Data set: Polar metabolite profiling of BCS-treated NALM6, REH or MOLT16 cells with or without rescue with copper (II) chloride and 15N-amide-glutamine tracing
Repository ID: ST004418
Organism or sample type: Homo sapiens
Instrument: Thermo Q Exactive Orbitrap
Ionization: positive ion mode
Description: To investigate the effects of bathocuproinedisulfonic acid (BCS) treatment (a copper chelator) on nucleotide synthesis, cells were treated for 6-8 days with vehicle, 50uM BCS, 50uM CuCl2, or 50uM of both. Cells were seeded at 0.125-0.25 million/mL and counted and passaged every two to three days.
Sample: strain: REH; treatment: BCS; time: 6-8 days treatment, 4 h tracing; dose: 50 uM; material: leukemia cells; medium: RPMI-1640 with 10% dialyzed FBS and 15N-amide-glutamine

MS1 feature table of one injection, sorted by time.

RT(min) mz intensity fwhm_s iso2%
5.18 145.986 8.8e4 12 -
5.20 174.096 5.0e5 23 -
5.20 225.087 2.5e5 17 -
5.20 300.063 8.5e4 13 -
5.23 204.087 5.5e5 142 -
5.25 87.092 5.4e5 29 -
5.25 430.000 1.5e5 23 -
5.25 186.088 1.5e5 29 -
5.25 308.069 1.5e5 29 -
5.25 266.022 1.4e5 12 -
5.25 99.092 1.3e5 16 -
5.25 210.099 1.2e5 32 -
5.25 459.974 1.2e5 52 -
5.25 100.051 1.1e5 30 -
5.25 166.061 1.0e5 9 -
5.25 296.069 9.4e4 13 -
5.25 312.064 8.7e4 12 -
5.25 198.088 8.6e4 16 -
5.25 249.108 8.4e4 16 -
5.25 226.017 8.4e4 25 -
5.25 100.039 8.3e4 14 -
5.27 88.076 9.4e5 17 -
5.27 294.053 4.5e5 9 -
5.27 124.051 2.7e5 23 -
5.27 424.026 2.5e5 57 -
5.27 380.983 1.5e5 87 -
5.27 144.102 1.4e5 17 -
5.27 406.014 1.2e5 13 -
5.27 169.072 1.1e5 29 -
5.27 452.021 1.1e5 54 -
5.27 90.547 1.1e5 17 -
5.27 139.062 9.7e4 7 -
5.27 212.038 8.9e4 9 -
5.30 213.160 1.6e5 329 -
5.30 269.058 1.5e5 32 -
5.30 377.983 1.3e5 39 -
5.30 398.010 1.2e5 32 -
5.30 175.072 1.1e5 10 -
5.30 153.042 1.1e5 80 -
5.30 426.005 1.0e5 9 -
5.30 257.022 9.8e4 28 -
5.30 406.999 9.0e4 32 -
5.30 90.218 8.8e4 32 -
5.30 413.022 7.7e4 9 -
5.32 366.984 1.1e5 32 -
5.35 104.071 3.8e5 89 -
5.35 313.142 7.6e4 13 -
5.37 124.093 1.4e5 23 -
5.37 126.094 8.3e4 29 -
5.39 417.996 1.6e5 71 -
5.42 92.110 9.8e5 23 -
5.42 89.995 3.6e5 72 -
5.42 188.056 2.0e5 25 -
5.42 132.107 8.9e4 16 -
5.44 414.220 1.2e5 10 -
5.44 132.097 1.0e5 14 -
5.44 161.092 9.3e4 7 -
5.44 116.071 8.7e4 14 -
5.44 180.077 8.4e4 12 -
5.47 73.076 4.4e5 7 -
5.47 124.083 2.6e5 16 -
5.47 211.072 2.5e5 41 -
5.47 90.220 8.4e4 22 -
5.49 130.159 5.0e5 17 -
5.51 127.062 9.7e5 9 -
5.51 733.000 7.6e4 10 -
5.56 90.108 4.2e5 75 -
5.56 414.230 2.1e5 20 -
5.56 103.500 2.0e5 80 -
5.56 90.219 1.3e5 26 -
5.56 435.938 1.0e5 30 -
5.56 238.082 8.8e4 13 -
5.59 129.056 5.8e5 25 -
5.61 216.098 2.2e5 28 -
5.61 301.102 8.2e4 28 -
5.64 413.775 1.3e5 13 -
5.66 108.045 2.2e5 48 -
5.66 396.978 1.8e5 77 -
5.68 398.976 3.0e5 12 -
5.68 810.052 2.1e5 74 -
5.68 205.127 1.8e5 33 -
5.68 414.050 1.7e5 26 -
5.68 164.056 1.1e5 19 -
5.71 353.115 6.6e5 10 -
5.71 124.082 5.0e5 12 -
5.71 127.050 3.7e5 12 -
5.71 454.054 2.3e5 12 -
5.71 124.124 2.3e5 20 -
5.71 242.066 1.6e5 16 -
5.71 332.097 1.6e5 9 -
5.71 190.050 1.5e5 258 -
5.71 327.007 1.1e5 100 -
5.71 196.080 9.9e4 22 -
5.71 152.034 8.5e4 35 -
5.73 73.076 3.7e5 16 -
5.73 385.069 2.2e5 61 -
5.76 142.050 3.3e5 80 -
5.76 90.547 2.4e5 15 -
5.76 246.060 1.6e5 19 -
5.76 140.034 1.5e5 48 -
5.76 667.009 1.5e5 9 -
5.76 286.055 1.2e5 16 -
5.76 869.938 1.1e5 44 -
5.76 163.072 1.1e5 35 -
5.76 233.113 1.1e5 67 -
5.76 150.067 1.1e5 17 -
5.76 171.088 9.0e4 12 -
5.76 232.119 7.9e4 13 -
5.76 200.056 7.6e4 22 -
5.78 285.072 9.5e5 23 -
5.78 158.045 9.4e5 22 -
5.78 528.075 5.0e5 16 -
5.78 227.049 4.7e5 30 -
5.78 697.016 3.7e5 15 -
5.78 491.983 3.2e5 29 -
5.78 211.054 3.0e5 23 -
5.78 269.076 2.7e5 23 -
5.78 286.103 2.4e5 22 -
5.78 482.051 2.1e5 15 -
5.78 399.102 2.0e5 13 -
5.78 188.092 1.7e5 15 -
5.78 304.065 1.5e5 22 -
5.78 339.025 1.5e5 36 -
5.78 830.903 1.4e5 52 -
5.78 285.107 1.4e5 48 -
5.78 172.108 1.3e5 19 -
5.78 212.038 1.2e5 65 -
5.78 306.081 1.2e5 25 -
5.78 217.097 1.2e5 10 -
5.78 198.186 1.0e5 76 -
5.78 286.091 1.0e5 51 -
5.78 174.057 8.9e4 20 -
5.78 178.050 7.6e4 20 -
5.80 127.073 8.9e5 17 -
5.80 535.092 1.6e5 16 -
5.80 103.956 1.2e5 65 -
5.80 398.117 1.1e5 23 -
5.80 207.077 1.1e5 20 -
5.80 444.124 1.1e5 10 -
5.80 243.049 1.0e5 25 -
5.80 128.107 9.9e4 36 -
5.80 199.145 9.8e4 152 -
5.80 315.118 9.6e4 42 -
5.80 186.088 8.9e4 16 -
5.80 114.045 8.6e4 13 -
5.83 124.083 4.5e5 12 -
5.83 124.092 3.3e5 25 -
5.83 86.060 2.7e5 51 -
5.83 526.023 1.8e5 13 -
5.83 275.123 1.5e5 80 -
5.83 172.133 1.5e5 51 -
5.83 335.105 1.5e5 54 -
5.83 679.005 1.3e5 30 -
5.83 289.102 1.3e5 30 -
5.83 361.123 1.3e5 73 -
5.83 168.090 1.3e5 13 -
5.83 385.086 9.8e4 7 -
5.83 107.061 9.7e4 28 -
5.83 317.096 9.5e4 6 -
5.83 261.060 9.5e4 16 -
5.83 346.978 9.2e4 25 -
5.83 362.079 8.9e4 19 -
5.83 177.077 7.8e4 16 -
5.85 100.063 5.7e5 12 -
5.85 99.079 5.3e5 12 -
5.85 112.051 2.6e5 19 -
5.85 144.077 2.0e5 42 -
5.85 788.610 2.0e5 42 -
5.85 296.096 1.9e5 42 -
5.85 560.044 1.8e5 16 -
5.85 124.093 1.8e5 12 -
5.85 204.100 1.5e5 36 -
5.85 217.119 1.3e5 51 -
5.85 787.599 1.2e5 29 -
5.85 219.057 1.2e5 23 -
5.85 680.474 1.2e5 70 -
5.85 91.107 9.4e4 17 -
5.88 245.065 6.5e5 30 -
5.88 162.076 4.6e5 22 -
5.88 184.064 2.2e5 15 -
5.88 132.107 1.8e5 10 -
5.88 196.043 1.3e5 65 -
5.88 173.129 1.2e5 52 -
5.88 271.093 1.0e5 33 -
5.88 747.607 1.0e5 39 -
5.88 113.107 9.4e4 39 -
5.88 395.994 9.2e4 25 -
5.88 169.072 9.2e4 9 -
5.88 132.142 7.9e4 17 -
5.90 138.116 5.2e5 23 -
5.90 133.099 1.6e5 25 -
5.90 232.101 1.2e5 46 -
5.90 181.991 1.2e5 10 -
5.90 123.092 1.1e5 80 -
5.90 135.067 1.1e5 38 -
5.90 120.056 9.8e4 19 -
5.93 481.048 9.9e5 10 -
5.93 283.037 9.2e5 45 -
5.93 123.079 8.3e5 10 -
5.93 124.083 4.9e5 20 -
5.93 235.092 3.8e5 22 -
5.93 88.022 1.0e5 119 -
5.95 103.050 2.5e5 23 -
5.95 158.118 2.4e5 42 -
5.95 114.103 1.8e5 29 -
5.95 358.367 8.2e4 13 -
5.95 352.320 8.0e4 25 -
5.95 561.072 7.9e4 17 -
5.97 459.069 2.0e5 35 -
5.97 229.199 9.8e4 49 -
5.97 226.017 9.3e4 49 -
5.97 289.072 8.1e4 16 -
5.97 179.045 7.9e4 13 -
6.00 175.072 4.7e5 20 -
6.00 253.081 2.9e5 22 -
6.00 300.063 1.7e5 52 -
6.00 455.032 1.2e5 7 -
6.00 124.063 1.2e5 58 -
6.00 352.016 1.2e5 23 -
6.00 284.041 1.2e5 57 -
6.00 252.118 1.0e5 17 -
6.00 227.103 1.0e5 23 -
6.00 150.027 9.3e4 83 -
6.00 147.092 8.6e4 35 -
6.02 460.203 2.1e5 38 -
6.02 76.039 1.6e5 20 -
6.02 201.051 1.3e5 22 -
6.02 171.088 8.6e4 15 -
6.02 365.090 8.4e4 22 -
6.05 124.093 4.3e5 9 -
6.10 196.061 6.6e5 23 -
6.10 125.084 6.4e5 10 -
6.10 130.061 2.7e5 63 -
6.10 99.068 1.2e5 44 -
6.10 420.317 1.0e5 147 -
6.10 399.102 1.0e5 10 -
6.12 99.079 5.5e5 12 -
6.12 85.040 4.3e5 44 -
6.12 139.074 3.3e5 10 -
6.12 173.056 3.0e5 33 -
6.12 277.102 1.8e5 41 -
6.12 254.095 1.7e5 41 -
6.12 309.226 1.1e5 15 -
6.12 169.015 1.1e5 23 -
6.12 256.263 9.1e4 10 -
6.12 251.185 8.2e4 26 -
6.12 245.194 7.9e4 10 -
6.14 122.072 9.4e5 35 -
6.14 165.114 6.7e5 33 -
6.14 130.098 5.8e5 12 -
6.14 99.092 5.5e5 9 -
6.14 87.055 5.2e5 10 -
6.14 136.087 5.1e5 45 -
6.14 142.098 5.1e5 35 -
6.14 138.103 5.0e5 44 -
6.14 178.109 5.0e5 44 -
6.14 115.087 4.8e5 12 -
6.14 216.087 3.6e5 22 -
6.14 89.071 3.5e5 15 -
6.14 192.125 3.3e5 38 -
6.14 139.098 3.3e5 42 -
6.14 158.093 3.1e5 9 -
6.14 167.129 2.9e5 20 -
6.14 101.035 2.8e5 7 -
6.14 109.076 2.5e5 12 -
6.14 190.109 2.5e5 42 -
6.14 286.065 2.4e5 38 -
6.14 140.118 2.2e5 16 -
6.14 115.050 2.2e5 47 -
6.14 176.093 2.0e5 41 -
6.14 100.087 1.9e5 10 -
6.14 194.140 1.9e5 26 -
6.14 180.125 1.7e5 35 -
6.14 155.129 1.5e5 45 -
6.14 227.183 1.5e5 79 -
6.14 208.119 1.5e5 55 -
6.14 127.098 1.3e5 17 -
6.14 152.118 1.3e5 25 -
6.14 275.069 1.3e5 20 -
6.14 179.129 1.2e5 28 -
6.14 169.145 1.1e5 19 -
6.14 299.122 1.1e5 20 -
6.14 150.066 8.9e4 16 -
6.17 245.113 9.9e4 28 -
6.19 72.044 3.0e5 45 -
6.19 146.060 1.7e5 20 -
6.19 118.065 1.2e5 45 -
6.19 290.240 9.9e4 17 -
6.19 203.099 8.8e4 16 -
6.22 272.123 1.1e5 38 -
6.22 212.165 1.0e5 87 -
6.22 167.045 9.6e4 57 -
6.22 178.123 8.6e4 10 -
6.24 159.092 1.4e5 15 -
6.26 131.082 8.4e5 54 -
6.26 160.061 7.4e5 28 -
6.26 158.068 6.3e5 20 -
6.26 319.064 6.2e5 39 -
6.26 109.063 6.0e5 22 -
6.26 113.023 5.3e5 25 -
6.26 104.053 5.0e5 17 -
6.26 124.051 2.9e5 31 -
6.26 270.090 2.9e5 44 -
6.26 169.109 2.7e5 44 -
6.26 210.061 2.3e5 20 -
6.26 556.030 2.1e5 23 -
6.26 183.124 1.9e5 38 -
6.26 168.113 1.7e5 26 -
6.26 209.104 1.5e5 28 -
6.26 172.072 1.5e5 45 -
6.26 331.112 1.5e5 64 -
6.26 144.113 1.4e5 33 -
6.26 172.108 1.4e5 17 -
6.26 477.950 1.4e5 20 -
6.26 191.093 1.3e5 32 -
6.26 146.093 1.3e5 13 -
6.26 202.083 1.2e5 20 -
6.26 186.088 1.2e5 23 -
6.26 151.087 1.2e5 28 -
6.26 134.118 1.2e5 26 -
6.26 292.113 1.1e5 55 -
6.26 169.072 1.1e5 13 -
6.26 294.053 9.9e4 17 -
6.26 266.059 9.3e4 10 -
6.26 144.081 9.2e4 13 -
6.26 180.077 9.1e4 13 -
6.26 216.098 8.2e4 15 -
6.26 137.035 8.1e4 16 -
6.29 124.083 4.9e5 10 -
6.29 140.045 2.5e5 22 -
6.29 320.077 1.9e5 32 -
6.29 124.094 1.5e5 28 -
6.29 126.094 1.1e5 25 -
6.29 209.056 7.9e4 34 -
6.31 200.184 1.1e5 144 -
6.31 393.290 7.6e4 63 -
6.34 155.069 6.4e5 20 -
6.34 516.038 5.5e5 38 -
6.34 152.054 4.3e5 22 -
6.34 124.083 2.6e5 15 -
6.34 137.045 2.4e5 17 -
6.34 196.120 2.4e5 57 -
6.34 135.028 1.5e5 17 -
6.34 172.067 1.1e5 17 -
6.34 518.000 1.0e5 12 -
6.34 141.085 9.9e4 54 -
6.34 135.055 9.0e4 70 -
6.34 787.599 8.9e4 7 -
6.34 147.092 8.2e4 51 -
6.36 143.082 7.4e5 39 -
6.36 548.011 5.6e5 20 18
6.36 450.933 4.6e5 22 -
6.36 128.082 3.4e5 54 -
6.36 196.072 2.1e5 67 -
6.36 130.159 2.1e5 28 -
6.36 157.072 1.7e5 20 -
6.36 233.040 1.7e5 13 -
6.36 410.939 1.6e5 29 -
6.36 663.452 1.3e5 68 -
6.36 283.091 1.3e5 6 -
6.36 156.077 1.2e5 10 -
6.36 171.088 1.1e5 12 -
6.36 167.155 1.1e5 31 -
6.36 197.069 1.0e5 22 -
6.36 90.547 1.0e5 42 -
6.36 279.091 9.5e4 13 -
6.36 438.123 7.7e4 12 -
6.36 164.101 7.6e4 9 -
6.39 199.072 1.2e5 35 -
6.39 150.027 1.0e5 69 -
6.39 178.050 8.8e4 34 -
6.41 139.123 9.6e4 22 -
6.41 215.074 9.4e4 20 -
6.43 317.096 1.8e5 25 -
6.46 233.076 9.3e5 22 -
6.46 217.082 7.0e5 35 -
6.46 203.067 5.3e5 9 -
6.46 185.056 2.3e5 23 -
6.46 273.082 1.8e5 13 -
6.46 409.076 1.7e5 9 -
6.46 274.103 1.4e5 13 -
6.48 410.072 5.6e5 15 -
6.48 189.087 2.9e5 35 -
6.48 276.070 2.7e5 38 -
6.48 272.087 1.9e5 13 -
6.48 191.067 1.9e5 41 -
6.48 76.039 1.4e5 32 -
6.48 86.084 1.3e5 18 -
6.48 100.039 7.8e4 6 -
6.51 428.083 4.7e5 15 -
6.51 445.108 4.0e5 71 -
6.51 212.056 3.0e5 35 -
6.51 256.056 2.8e5 25 -
6.51 197.056 2.0e5 77 -
6.51 230.066 2.0e5 53 -
6.51 258.060 1.5e5 39 -
6.51 240.050 1.1e5 22 -
6.51 178.098 9.7e4 12 -
6.51 211.072 7.8e4 22 -
6.56 168.012 9.7e5 81 -
